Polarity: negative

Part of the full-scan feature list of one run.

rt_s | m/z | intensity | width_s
734 | 110.946 | 7.1e0 | 5
735 | 125.931 | 3.7e1 | 25
735 | 118.996 | 1.1e1 | 6
736 | 114.934 | 1.6e1 | 9
736 | 300.882 | 6.1e0 | 5
736 | 102.953 | 3.0e1 | 4
736 | 171.866 | 1.1e1 | 5
736 | 217.862 | 7.1e0 | 3
736 | 143.988 | 6.1e0 | 7
736 | 290.790 | 4.1e0 | 4
737 | 485.286 | 2.8e1 | 5
737 | 476.186 | 9.1e0 | 6
737 | 401.803 | 4.2e0 | 4
738 | 118.930 | 1.8e1 | 13
738 | 743.484 | 2.0e1 | 5
738 | 128.932 | 8.1e0 | 9
738 | 288.781 | 6.1e0 | 3
739 | 134.989 | 1.5e1 | 9
739 | 272.793 | 1.3e1 | 11
739 | 119.916 | 4.1e0 | 4
740 | 200.862 | 1.3e1 | 5
740 | 114.939 | 2.4e1 | 14
740 | 103.922 | 1.3e1 | 5
740 | 190.926 | 9.1e0 | 2
740 | 425.085 | 3.0e0 | 6
741 | 144.926 | 3.9e1 | 30
741 | 178.979 | 1.1e1 | 4
741 | 798.590 | 4.1e0 | 4
741 | 165.919 | 3.0e0 | 5
742 | 741.470 | 3.0e1 | 11
742 | 681.427 | 1.2e1 | 7
743 | 127.940 | 7.1e0 | 6
744 | 173.871 | 1.4e1 | 4
744 | 128.927 | 1.1e1 | 4
744 | 129.938 | 9.0e0 | 5
744 | 118.992 | 7.1e0 | 8
744 | 187.855 | 6.9e0 | 3
744 | 104.930 | 4.1e0 | 7
744 | 145.936 | 1.6e1 | 12
744 | 171.932 | 8.4e0 | 4
745 | 685.482 | 2.0e1 | 4
745 | 123.912 | 4.1e0 | 3
746 | 637.143 | 1.0e1 | 4
746 | 101.954 | 7.3e0 | 7
747 | 216.855 | 9.1e0 | 5
747 | 190.931 | 1.2e1 | 6
748 | 125.930 | 3.2e1 | 15
748 | 172.869 | 1.4e1 | 4
748 | 476.192 | 9.1e0 | 4
748 | 707.471 | 6.1e0 | 4
748 | 145.929 | 1.5e1 | 13
748 | 183.018 | 1.2e1 | 9
748 | 513.008 | 9.1e0 | 5
748 | 169.878 | 7.1e0 | 4
748 | 192.933 | 3.0e0 | 5
749 | 486.285 | 1.3e1 | 4
749 | 311.175 | 4.2e1 | 2
750 | 101.932 | 1.5e1 | 7
750 | 129.939 | 6.1e0 | 4
750 | 104.935 | 5.1e0 | 4
750 | 743.482 | 1.7e1 | 3
751 | 312.174 | 1.3e1 | 6
752 | 272.799 | 1.3e1 | 4
752 | 218.872 | 9.0e0 | 8
753 | 445.250 | 4.7e0 | 5
753 | 125.933 | 2.7e1 | 4
753 | 200.863 | 1.2e1 | 6
753 | 831.536 | 8.2e0 | 4
754 | 178.985 | 8.1e0 | 5
754 | 743.475 | 1.9e1 | 3
754 | 171.931 | 6.1e0 | 4
754 | 738.575 | 4.1e0 | 4
755 | 126.936 | 6.2e0 | 4
755 | 118.996 | 9.1e0 | 11
755 | 200.849 | 9.1e0 | 4
755 | 429.797 | 8.1e0 | 2
755 | 126.926 | 4.1e0 | 5
756 | 741.479 | 3.6e1 | 11
756 | 146.935 | 1.3e1 | 5
756 | 137.011 | 3.7e1 | 63
757 | 199.857 | 2.2e1 | 13
757 | 200.864 | 1.7e1 | 6
757 | 856.419 | 3.0e0 | 4
758 | 173.929 | 7.1e0 | 5
758 | 171.880 | 4.1e0 | 3
758 | 125.931 | 3.6e1 | 27
758 | 532.006 | 7.1e0 | 5
759 | 272.800 | 1.3e1 | 3
759 | 270.864 | 8.0e0 | 3
760 | 102.947 | 2.4e1 | 9
760 | 128.932 | 9.5e0 | 10
761 | 114.935 | 1.9e1 | 14
761 | 128.927 | 1.2e1 | 5
761 | 112.990 | 1.0e1 | 7
761 | 173.875 | 1.0e1 | 4
761 | 197.863 | 7.1e0 | 7
761 | 171.929 | 6.1e0 | 4
762 | 101.937 | 1.4e1 | 4
762 | 118.998 | 1.3e1 | 6
762 | 110.948 | 8.1e0 | 4
762 | 476.180 | 6.1e0 | 4
762 | 150.923 | 4.1e0 | 4
762 | 162.992 | 1.1e1 | 3
762 | 134.990 | 9.1e0 | 8
762 | 682.452 | 7.1e0 | 7
762 | 165.040 | 4.1e0 | 4
763 | 145.934 | 1.4e1 | 4
763 | 127.939 | 9.1e0 | 5
764 | 486.293 | 2.2e1 | 3
764 | 457.774 | 9.5e0 | 2
764 | 216.859 | 1.3e1 | 4
764 | 123.905 | 5.1e0 | 4
765 | 134.899 | 1.5e1 | 12
765 | 206.976 | 1.5e1 | 8
765 | 178.980 | 6.1e0 | 3
765 | 102.952 | 2.2e1 | 12
766 | 134.894 | 1.5e1 | 9
766 | 831.492 | 1.0e1 | 3
766 | 824.560 | 4.1e0 | 5
767 | 162.984 | 1.6e1 | 10
767 | 174.866 | 1.3e1 | 4
767 | 113.927 | 8.1e0 | 6
767 | 496.735 | 7.5e0 | 5
767 | 173.880 | 1.4e1 | 6
767 | 274.794 | 7.9e0 | 4
768 | 742.470 | 2.0e1 | 7
768 | 183.015 | 1.2e1 | 6
768 | 118.011 | 5.1e0 | 6
768 | 695.514 | 3.0e0 | 6
768 | 682.467 | 7.5e0 | 5
768 | 143.993 | 7.1e0 | 4
769 | 114.940 | 2.3e1 | 4
769 | 486.296 | 2.7e1 | 3
769 | 173.874 | 1.3e1 | 4
769 | 183.863 | 7.1e0 | 4
769 | 126.932 | 6.1e0 | 6
769 | 217.878 | 5.1e0 | 3
770 | 118.997 | 5.1e0 | 5
770 | 134.993 | 1.2e1 | 4
771 | 144.927 | 3.8e1 | 22
771 | 142.944 | 1.1e1 | 9
771 | 683.474 | 6.1e0 | 4
771 | 129.927 | 6.1e0 | 5
771 | 172.871 | 1.7e1 | 6
771 | 697.492 | 9.6e0 | 3
772 | 118.931 | 1.8e1 | 10
772 | 146.934 | 1.2e1 | 16
772 | 200.864 | 1.6e1 | 4
773 | 232.821 | 5.1e0 | 4
773 | 134.990 | 1.0e1 | 8
773 | 113.933 | 1.0e1 | 3
774 | 128.930 | 1.0e1 | 6
774 | 110.956 | 6.7e0 | 7
774 | 299.263 | 2.1e1 | 9
774 | 742.475 | 1.9e1 | 4
775 | 136.894 | 7.1e0 | 5
775 | 170.870 | 3.0e0 | 5
776 | 685.481 | 2.8e1 | 6
776 | 312.178 | 1.7e1 | 7
776 | 168.992 | 8.7e0 | 3
776 | 137.008 | 2.3e1 | 6
776 | 172.870 | 1.6e1 | 11
776 | 112.990 | 1.6e1 | 7
776 | 178.977 | 1.1e1 | 6
776 | 102.933 | 1.0e1 | 4
776 | 344.864 | 9.1e0 | 3
776 | 183.020 | 9.1e0 | 6
777 | 476.183 | 6.3e0 | 7
777 | 816.505 | 1.3e1 | 4
778 | 741.469 | 3.7e1 | 9
778 | 127.936 | 6.1e0 | 4
778 | 104.928 | 4.1e0 | 6
778 | 175.931 | 4.1e0 | 3
779 | 272.794 | 1.3e1 | 4
779 | 685.492 | 3.5e1 | 8
779 | 197.863 | 9.1e0 | 9
780 | 200.859 | 1.6e1 | 8
781 | 184.873 | 8.2e0 | 2
781 | 965.797 | 5.1e0 | 4
782 | 831.471 | 1.2e1 | 5
782 | 316.881 | 4.1e0 | 5
783 | 741.468 | 4.2e1 | 4
783 | 102.946 | 2.5e1 | 14
784 | 715.422 | 4.1e0 | 4
784 | 707.488 | 1.0e1 | 6
784 | 154.938 | 5.1e0 | 5
785 | 685.471 | 3.0e1 | 6
785 | 216.860 | 1.6e1 | 5
787 | 486.295 | 3.2e1 | 4
787 | 299.262 | 2.9e1 | 6
787 | 146.940 | 1.4e1 | 5
787 | 142.944 | 6.1e0 | 5
787 | 174.865 | 1.6e1 | 2
788 | 104.931 | 7.0e0 | 3
788 | 134.901 | 1.3e1 | 5
788 | 272.796 | 1.3e1 | 11
789 | 311.170 | 5.0e1 | 10
789 | 117.930 | 4.3e1 | 42
789 | 144.927 | 3.6e1 | 4
789 | 743.483 | 2.4e1 | 4
